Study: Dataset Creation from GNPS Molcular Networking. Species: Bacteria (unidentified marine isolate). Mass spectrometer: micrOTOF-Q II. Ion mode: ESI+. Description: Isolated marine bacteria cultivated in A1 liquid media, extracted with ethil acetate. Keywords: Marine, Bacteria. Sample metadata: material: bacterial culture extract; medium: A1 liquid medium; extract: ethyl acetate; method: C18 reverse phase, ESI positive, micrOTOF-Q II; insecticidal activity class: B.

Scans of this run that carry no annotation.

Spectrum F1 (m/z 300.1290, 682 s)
    103.049 Th, 1000
    105.063 Th, 821
    284.095 Th, 806
    261.162 Th, 492
    298.059 Th, 463
    267.082 Th, 396
    283.127 Th, 396
    286.169 Th, 388
    140.063 Th, 358
    181.081 Th, 351

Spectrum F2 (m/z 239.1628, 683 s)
    182.091 Th, 1000
    115.056 Th, 739
    154.063 Th, 681
    129.051 Th, 495
    103.043 Th, 438
    128.060 Th, 429
    155.067 Th, 385
    104.052 Th, 350
    140.047 Th, 279
    120.055 Th, 274

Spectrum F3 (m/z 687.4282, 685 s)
    385.092 Th, 1000
    304.162 Th, 209
    414.339 Th, 195
    367.098 Th, 169
    429.056 Th, 151
    685.230 Th, 150
    321.082 Th, 124
    350.099 Th, 110
    295.050 Th, 109
    397.253 Th, 104

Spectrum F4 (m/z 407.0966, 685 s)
    297.075 Th, 1000
    300.137 Th, 541
    107.051 Th, 384
    361.064 Th, 202
    282.123 Th, 164
    391.091 Th, 135
    389.082 Th, 134
    285.074 Th, 133
    283.138 Th, 100
    279.064 Th, 79

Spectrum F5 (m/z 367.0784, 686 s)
    365.197 Th, 1000
    280.078 Th, 779
    259.104 Th, 716
    117.068 Th, 695
    348.238 Th, 684
    103.071 Th, 600
    94.057 Th, 579
    106.063 Th, 568
    101.099 Th, 547
    130.068 Th, 526

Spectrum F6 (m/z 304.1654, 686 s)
    259.092 Th, 1000
    288.086 Th, 724
    271.081 Th, 500
    113.102 Th, 494
    289.085 Th, 482
    121.059 Th, 435
    113.033 Th, 394
    287.095 Th, 394
    102.050 Th, 347
    128.054 Th, 330

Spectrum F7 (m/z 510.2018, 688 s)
    510.205 Th, 1000
    358.137 Th, 571
    396.116 Th, 228
    508.234 Th, 175
    340.114 Th, 143
    367.144 Th, 134
    123.077 Th, 128
    311.107 Th, 124
    295.066 Th, 122
    313.090 Th, 122

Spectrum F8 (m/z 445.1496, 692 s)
    353.101 Th, 1000
    107.049 Th, 275
    354.106 Th, 123
    307.093 Th, 56
    355.102 Th, 55
    173.060 Th, 48
    267.097 Th, 45
    443.152 Th, 42
    335.096 Th, 37
    427.128 Th, 36

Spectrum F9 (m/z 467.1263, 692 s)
    430.322 Th, 1000
    297.079 Th, 332
    465.198 Th, 291
    173.057 Th, 256
    451.180 Th, 253
    465.271 Th, 251
    420.140 Th, 180
    387.128 Th, 170
    380.089 Th, 152
    410.140 Th, 152

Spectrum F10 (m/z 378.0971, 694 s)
    360.084 Th, 1000
    376.127 Th, 401
    361.083 Th, 311
    173.061 Th, 86
    290.074 Th, 52
    277.078 Th, 34
    316.105 Th, 32
    291.098 Th, 31
    320.076 Th, 31
    296.099 Th, 26

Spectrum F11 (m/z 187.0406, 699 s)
    103.050 Th, 1000
    102.038 Th, 467
    115.051 Th, 308
    113.022 Th, 264
    104.062 Th, 247
    116.054 Th, 225
    126.034 Th, 225
    92.040 Th, 176

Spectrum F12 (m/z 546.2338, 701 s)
    546.231 Th, 1000
    478.171 Th, 150
    311.091 Th, 125
    265.087 Th, 83
    440.115 Th, 79
    460.163 Th, 79
    293.080 Th, 47
    267.103 Th, 43
    442.152 Th, 42
    441.103 Th, 42
